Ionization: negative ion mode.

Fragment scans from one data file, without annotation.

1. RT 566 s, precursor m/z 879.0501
539.249:100

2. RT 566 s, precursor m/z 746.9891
297.243:1; 475.415:1; 501.394:11; 519.404:100

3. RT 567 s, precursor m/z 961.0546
156.991:100; 157.994:3; 158.989:63; 160.993:2

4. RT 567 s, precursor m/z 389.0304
131.083:100; 138.844:1; 141.017:3; 153.124:2; 157.061:2; 174.088:59; 182.871:1; 195.138:2; 196.070:6; 254.906:6; 255.906:38; 275.115:1; 337.856:2; 338.210:2

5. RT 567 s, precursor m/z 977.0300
141.017:8; 145.062:94; 167.043:1; 227.065:100; 229.794:1; 249.047:12; 313.113:50; 317.084:1; 331.050:2; 335.095:10; 357.077:55; 439.080:4

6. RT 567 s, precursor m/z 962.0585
141.017:100; 142.020:50; 143.021:31; 144.025:14; 223.020:11; 224.023:7; 225.025:7; 226.027:4; 306.026:2; 307.028:2; 308.031:3

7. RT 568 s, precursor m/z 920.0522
167.021:100; 357.031:54; 379.013:4

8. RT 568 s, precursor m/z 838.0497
141.017:96; 142.975:75; 143.021:2; 156.991:100; 158.989:7; 238.994:3; 372.164:1; 461.511:1; 479.735:1

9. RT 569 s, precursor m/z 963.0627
141.017:78; 143.021:2; 145.062:52; 167.043:2; 223.020:6; 227.065:100; 249.047:61; 309.068:5; 331.050:48; 413.053:4

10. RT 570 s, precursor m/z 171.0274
92.059:2; 121.029:1; 147.045:5; 147.848:1; 148.048:96; 164.837:100; 165.042:2; 165.075:79; 165.837:2

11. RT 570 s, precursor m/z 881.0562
141.129:5; 155.144:5; 223.170:6; 241.181:5; 259.191:12; 279.233:15; 297.244:20; 313.238:5; 315.254:100; 477.429:5; 495.440:8; 521.419:20; 539.370:41; 539.430:36

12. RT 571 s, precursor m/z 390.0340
176.044:100; 258.047:53

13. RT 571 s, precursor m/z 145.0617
76.789:21; 81.042:17; 89.655:17; 97.229:100; 118.879:18

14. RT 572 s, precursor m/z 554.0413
455.247:100

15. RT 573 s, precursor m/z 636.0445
215.165:1; 271.228:4; 431.389:2; 449.400:4; 475.378:11; 493.389:100

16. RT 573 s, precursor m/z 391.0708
85.930:2; 101.925:9; 102.933:4; 156.967:10; 165.967:3; 168.078:4; 210.030:4; 225.989:14; 243.999:8; 254.020:40; 269.978:3; 272.030:6; 298.010:100; 342.000:74

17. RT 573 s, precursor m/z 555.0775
455.247:100

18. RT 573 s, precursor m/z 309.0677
128.010:2; 129.056:100; 169.048:13; 213.038:1; 281.101:6; 281.249:97

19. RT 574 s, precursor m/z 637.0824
215.165:2; 271.228:8; 295.228:1; 297.244:1; 431.389:2; 449.399:4; 475.379:11; 493.389:100

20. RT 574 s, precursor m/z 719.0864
273.073:2; 285.040:5; 291.083:15; 301.035:6; 311.019:19; 329.030:100; 330.034:5; 461.017:2; 468.025:2; 513.021:12; 513.522:2; 653.025:4; 697.018:66; 698.021:8

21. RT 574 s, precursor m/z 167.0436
116.035:30; 142.051:1; 159.845:3; 160.061:8; 160.842:100

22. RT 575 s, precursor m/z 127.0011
78.959:3; 81.108:3; 97.005:3; 117.968:3; 120.012:6; 120.020:4; 120.045:3; 120.057:4; 121.029:100

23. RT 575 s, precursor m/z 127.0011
78.959:5; 81.016:4; 120.020:16; 120.038:7; 120.045:21; 121.004:4; 121.029:100

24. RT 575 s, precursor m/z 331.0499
139.088:3; 143.046:2; 171.078:26; 183.077:38; 193.059:5; 217.065:100; 239.047:27; 255.114:7; 299.104:4; 299.186:4; 299.259:3

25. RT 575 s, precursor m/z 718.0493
213.186:100; 224.069:8; 242.079:2; 438.262:73; 452.278:2; 512.268:2; 512.294:2

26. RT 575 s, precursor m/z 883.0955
155.144:2; 223.170:3; 313.238:1; 315.254:39; 495.440:4; 521.420:5; 539.430:100

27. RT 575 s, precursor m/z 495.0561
84.022:3; 85.029:5; 96.960:37; 213.104:2; 250.111:2; 263.119:7; 290.143:2; 305.166:2; 366.159:30; 381.182:21; 398.185:16; 412.825:6; 413.164:100; 413.200:69

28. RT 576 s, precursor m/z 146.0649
99.056:1; 100.077:2; 102.056:3; 143.046:1; 143.108:2; 144.045:100; 144.066:2

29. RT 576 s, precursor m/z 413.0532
167.083:34; 173.986:24; 183.077:2; 211.072:14; 243.030:2; 255.062:8; 269.991:10; 271.039:2; 275.034:19; 289.050:5; 305.007:6; 325.033:4; 333.040:12; 351.012:100

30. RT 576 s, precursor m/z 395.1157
101.024:100; 200.056:2; 243.062:5

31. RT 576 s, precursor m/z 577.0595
405.373:1; 423.383:1; 449.363:15; 467.315:36; 467.374:100

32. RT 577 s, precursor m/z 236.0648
91.055:100; 99.006:5; 130.931:7; 135.031:32; 135.045:43; 174.992:13; 202.025:4; 216.996:8; 217.003:9; 217.014:30; 217.037:4; 217.048:4; 217.108:4; 217.144:1

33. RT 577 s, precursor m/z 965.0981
278.225:2; 495.457:2; 539.446:6; 557.458:100

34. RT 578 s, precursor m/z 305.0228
149.033:2; 209.054:3; 249.047:1; 276.877:1; 277.042:100

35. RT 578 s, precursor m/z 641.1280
215.165:1; 271.228:4; 431.389:2; 449.400:4; 475.378:11; 493.389:100

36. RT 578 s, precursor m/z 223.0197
108.021:2; 117.035:5; 123.045:9; 128.010:2; 134.037:55; 135.045:47; 136.053:4; 149.048:3; 149.061:16; 150.056:20; 151.007:2; 193.051:75; 210.077:100; 211.080:3

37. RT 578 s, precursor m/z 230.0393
154.947:3; 172.958:1; 214.026:2; 214.914:4; 215.010:100

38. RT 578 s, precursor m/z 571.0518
279.233:3; 297.243:1; 340.872:1; 403.357:2; 421.368:9; 447.348:13; 465.300:8; 465.358:100

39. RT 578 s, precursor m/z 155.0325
83.014:5; 85.029:12; 101.024:3; 129.019:1; 131.035:39; 149.045:100

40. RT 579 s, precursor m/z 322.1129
113.025:2; 148.992:2; 214.914:1; 232.924:7; 274.881:100; 292.891:6

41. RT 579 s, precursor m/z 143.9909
84.969:1; 111.937:7; 137.940:5; 138.020:7; 138.056:1; 138.093:100

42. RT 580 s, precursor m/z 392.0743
103.920:6; 104.928:3; 158.962:9; 167.963:2; 184.942:1; 212.025:3; 227.984:14; 240.992:1; 245.994:7; 256.015:43; 271.974:4; 274.025:6; 300.005:100; 343.995:71

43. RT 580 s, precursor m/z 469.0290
96.960:7; 98.956:1; 388.188:100; 388.254:5

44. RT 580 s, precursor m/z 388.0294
147.045:5; 154.947:4; 164.072:100; 172.958:15

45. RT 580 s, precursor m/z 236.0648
82.066:1; 127.088:2; 139.088:28; 143.046:3; 171.078:100; 183.077:59; 217.015:1; 217.065:37

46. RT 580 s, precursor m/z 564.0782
241.181:4; 274.881:3; 277.217:2; 292.891:14; 314.873:4; 319.264:2; 401.306:55; 401.343:4; 419.316:57; 419.352:37; 444.936:1; 445.332:10; 463.307:9; 463.342:100

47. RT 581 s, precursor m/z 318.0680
127.001:100; 141.017:48; 209.004:1; 291.041:5

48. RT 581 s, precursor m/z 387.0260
141.017:100; 156.991:7

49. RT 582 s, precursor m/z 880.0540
141.129:5; 155.144:5; 223.170:6; 241.181:5; 259.191:12; 279.233:15; 297.244:20; 313.238:5; 315.254:100; 477.429:5; 495.440:8; 521.419:20; 539.370:41; 539.430:36

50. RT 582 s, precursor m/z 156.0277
75.004:1; 75.006:2; 75.010:4; 85.096:2; 86.025:100; 88.040:2; 117.997:17; 151.985:5; 152.010:18; 152.072:2

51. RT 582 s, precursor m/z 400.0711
88.932:2; 90.924:4; 118.942:2; 132.922:2; 187.964:4; 206.011:3; 206.958:3; 215.995:6; 258.006:100; 260.021:9; 286.000:4; 304.011:9; 329.990:72; 348.001:59

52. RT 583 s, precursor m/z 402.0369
135.030:47; 191.056:100; 273.059:3; 292.892:1; 330.847:2; 331.065:1; 349.075:48

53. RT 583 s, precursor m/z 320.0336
88.040:20; 114.056:4; 157.098:19; 159.114:59; 185.093:6; 187.072:7; 189.088:4; 201.088:23; 203.104:11; 215.067:8; 229.083:4; 247.093:14; 273.073:52; 291.083:100

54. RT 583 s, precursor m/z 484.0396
102.056:3; 128.035:7; 146.046:100; 232.924:4

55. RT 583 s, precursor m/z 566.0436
464.302:100

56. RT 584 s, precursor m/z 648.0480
141.017:5; 150.017:1; 167.044:95; 232.020:2; 249.047:100

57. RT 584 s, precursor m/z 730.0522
92.025:1; 135.031:100; 261.096:14; 381.138:1; 389.342:1; 434.807:1; 473.400:3; 499.378:5; 517.389:87

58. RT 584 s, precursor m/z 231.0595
154.947:2; 172.958:1; 214.914:2; 215.010:100

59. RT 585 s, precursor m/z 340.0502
124.016:1; 128.035:100

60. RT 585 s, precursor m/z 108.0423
102.020:5; 102.056:100; 103.040:4

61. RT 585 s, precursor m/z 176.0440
94.049:2; 100.040:1; 101.044:2; 108.065:1; 151.051:2; 151.071:2; 152.055:38; 168.836:11; 169.031:13; 169.075:12; 169.081:100; 170.083:2

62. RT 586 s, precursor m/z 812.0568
96.960:2; 126.905:100; 448.307:15; 528.263:4

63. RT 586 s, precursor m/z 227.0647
86.970:3; 112.001:1; 114.017:2; 126.017:3; 138.017:3; 148.002:1; 150.017:11; 154.012:84; 168.028:55; 184.023:2; 186.026:4; 194.007:10; 212.005:71; 212.018:100

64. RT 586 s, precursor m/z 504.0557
132.946:100; 153.145:1; 156.991:16; 180.203:1; 212.124:1

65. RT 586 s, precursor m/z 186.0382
76.959:3; 118.051:100; 119.054:2; 120.055:2; 133.980:7; 160.007:2; 178.007:4

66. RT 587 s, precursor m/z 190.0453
96.020:71; 111.031:5; 112.015:4; 114.056:4; 139.026:100; 140.030:2; 182.032:19

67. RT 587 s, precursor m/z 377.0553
83.050:12; 122.061:14; 148.077:24; 160.064:15; 190.087:14; 203.082:34; 206.981:63; 231.114:19; 232.924:44; 254.106:16; 269.129:17; 287.007:32; 330.847:20; 331.191:100

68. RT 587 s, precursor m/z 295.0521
92.928:1; 94.925:3; 115.021:5; 139.019:72; 143.046:20; 152.884:1; 154.947:4; 233.078:3; 252.965:6; 270.975:100; 271.061:86; 271.155:4

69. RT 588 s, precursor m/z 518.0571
79.957:14; 96.960:6; 97.029:3; 124.017:19; 125.024:6; 139.040:34; 147.045:5; 175.076:6; 189.056:18; 216.981:9; 219.066:23; 299.023:14; 359.114:100; 439.070:25

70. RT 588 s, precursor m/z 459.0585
87.009:2; 96.960:2; 216.090:27; 247.080:12; 248.088:2; 249.096:10; 254.907:3; 261.096:100; 381.210:3; 381.233:2

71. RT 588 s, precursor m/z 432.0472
134.061:5; 178.051:100

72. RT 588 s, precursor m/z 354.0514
113.036:11; 168.043:5; 210.088:12; 212.067:9; 226.083:5; 228.099:6; 242.080:100; 254.078:3; 270.048:15; 272.088:7; 298.044:15; 298.068:6; 316.055:48; 316.079:39

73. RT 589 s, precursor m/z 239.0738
119.027:2; 121.029:5; 144.944:3; 150.041:4; 151.049:9; 172.023:2; 174.038:16; 183.038:8; 192.049:10; 201.021:40; 219.031:100; 236.039:2

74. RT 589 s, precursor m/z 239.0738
119.027:2; 121.029:5; 144.944:3; 150.041:4; 151.049:9; 172.023:2; 174.038:16; 183.038:8; 192.049:10; 201.021:40; 219.031:100; 236.039:2

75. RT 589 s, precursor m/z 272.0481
157.059:4; 163.049:3; 165.064:4; 172.958:5; 175.049:6; 183.075:10; 193.059:8; 197.054:4; 211.070:100; 237.049:43; 254.906:6; 255.047:14; 255.060:56; 255.233:57

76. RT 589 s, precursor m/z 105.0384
100.961:100; 101.061:92

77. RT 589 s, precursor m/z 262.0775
167.054:3; 202.074:11; 247.011:1; 247.080:100

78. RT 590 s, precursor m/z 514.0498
171.077:8; 175.080:3; 183.078:28; 193.905:3; 217.065:100; 417.389:4; 435.221:78

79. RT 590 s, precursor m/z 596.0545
78.959:3; 126.905:95; 140.012:3; 196.038:10; 214.049:2; 281.249:100

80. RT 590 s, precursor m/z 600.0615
78.959:3; 126.905:95; 140.012:3; 196.038:10; 214.049:2; 281.249:100

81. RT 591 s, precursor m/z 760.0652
76.014:2; 78.959:3; 107.086:2; 113.024:2; 140.012:5; 177.164:2; 191.180:1; 196.038:42; 214.048:11; 229.196:10; 249.185:3; 283.243:55; 327.233:100; 524.278:20

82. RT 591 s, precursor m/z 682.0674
103.004:3; 113.024:10; 175.025:4; 193.035:22; 279.233:5; 287.201:27; 331.191:100; 445.368:2; 463.233:8; 463.379:5; 489.358:6; 507.223:46; 507.368:63; 507.403:4

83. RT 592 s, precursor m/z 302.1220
118.051:100; 274.881:4; 275.065:2

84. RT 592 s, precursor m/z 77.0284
75.962:1; 76.970:25; 77.028:100

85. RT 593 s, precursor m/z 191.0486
82.066:35; 96.045:2; 123.056:6; 137.072:6; 139.088:100; 183.005:2; 183.052:2; 183.077:19; 183.139:2

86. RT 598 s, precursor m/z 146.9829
85.079:7; 97.066:29; 143.025:10; 143.036:15; 143.071:100; 143.108:85; 144.045:45

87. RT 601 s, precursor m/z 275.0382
130.066:7; 142.944:3; 174.056:80; 196.038:15; 213.111:11; 227.079:4; 237.870:4; 241.094:14; 255.880:12; 255.907:2; 255.968:4; 256.059:3; 256.117:100; 256.236:57

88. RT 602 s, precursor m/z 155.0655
92.928:43; 93.035:48; 136.017:5; 149.995:7; 150.056:100; 150.083:3; 151.059:3

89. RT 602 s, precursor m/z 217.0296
101.024:1; 113.024:3; 133.066:2; 163.076:2; 163.113:2; 164.017:5; 166.062:4; 207.012:100; 207.066:8; 207.103:2; 208.007:3; 208.016:2

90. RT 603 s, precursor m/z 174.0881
83.014:1; 92.928:13; 100.004:23; 109.029:3; 121.029:1; 123.056:100; 166.833:46; 167.021:5; 167.035:4; 167.046:27

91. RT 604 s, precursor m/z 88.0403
87.009:2; 88.040:100
